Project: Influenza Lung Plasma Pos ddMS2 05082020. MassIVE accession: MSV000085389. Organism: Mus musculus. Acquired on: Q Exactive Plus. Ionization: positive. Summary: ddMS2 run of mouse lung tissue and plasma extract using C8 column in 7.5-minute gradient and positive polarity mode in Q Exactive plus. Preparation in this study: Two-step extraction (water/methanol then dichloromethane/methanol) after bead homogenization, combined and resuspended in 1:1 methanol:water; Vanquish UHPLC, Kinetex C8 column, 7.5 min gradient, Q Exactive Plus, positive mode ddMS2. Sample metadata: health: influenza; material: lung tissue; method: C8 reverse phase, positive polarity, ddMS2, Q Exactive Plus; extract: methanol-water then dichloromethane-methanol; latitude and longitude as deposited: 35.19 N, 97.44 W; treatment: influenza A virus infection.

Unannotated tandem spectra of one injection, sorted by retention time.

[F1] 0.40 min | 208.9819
strong (>30%): 80.948 127.013 208.983
medium (5-30%): 55.055 67.055 69.071 70.066 71.050 71.086 79.055 81.071 82.946 83.050 84.081 86.097 91.055 93.070 94.066 95.050 95.086 97.065 107.086 118.066 120.967 121.102 125.016 140.992 146.060 149.012 174.055 181.098 188.925 191.107 191.144 191.180 192.066

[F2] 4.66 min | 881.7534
strong (>30%): 881.758
medium (5-30%): 67.055 69.071 81.070 83.086 95.086 184.073 305.981 599.497
weak (<5%): 71.086 79.055 147.893 382.136 469.678 512.681

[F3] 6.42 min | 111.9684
strong (>30%): 89.003 98.008
medium (5-30%): 70.943 88.005 88.953
weak (<5%): 56.966 59.931 79.997 84.081 97.010 100.014 107.013 111.969

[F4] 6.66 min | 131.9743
strong (>30%): 86.097 90.904 99.004 122.020
medium (5-30%): 72.938 90.948 97.008 108.915 113.964 125.961
weak (<5%): 77.034

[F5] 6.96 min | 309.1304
strong (>30%): 309.131
medium (5-30%): 70.931 71.086 85.029 92.057 113.964 115.039 170.183 221.118
weak (<5%): 57.071 158.800

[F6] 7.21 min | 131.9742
strong (>30%): 86.097 90.904 99.004 122.020
medium (5-30%): 80.993 97.008 108.914
weak (<5%): 60.987 69.071 70.991 70.995 71.930 72.930 72.938 73.948 78.993 78.998 86.007 86.061 89.940 90.941 90.948 104.009 107.951 108.951 120.024 125.961 126.924 126.962 126.998 131.975

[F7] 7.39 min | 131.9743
strong (>30%): 86.097 90.904 99.004 122.020
medium (5-30%): 97.008 108.914
weak (<5%): 54.047 56.965 69.071 71.930 72.081 72.938 72.986 78.998 80.993 86.061 87.044 104.009 107.951 108.951 117.014 125.961 131.975

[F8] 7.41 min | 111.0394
strong (>30%): 88.005 97.010
medium (5-30%): 56.966 60.045 88.024
weak (<5%): 55.019 55.055 57.936 67.055 68.050 69.071 74.976 77.013 78.999 79.019 82.053 83.050 83.061 87.005 91.055 93.034 93.070 94.029 106.015
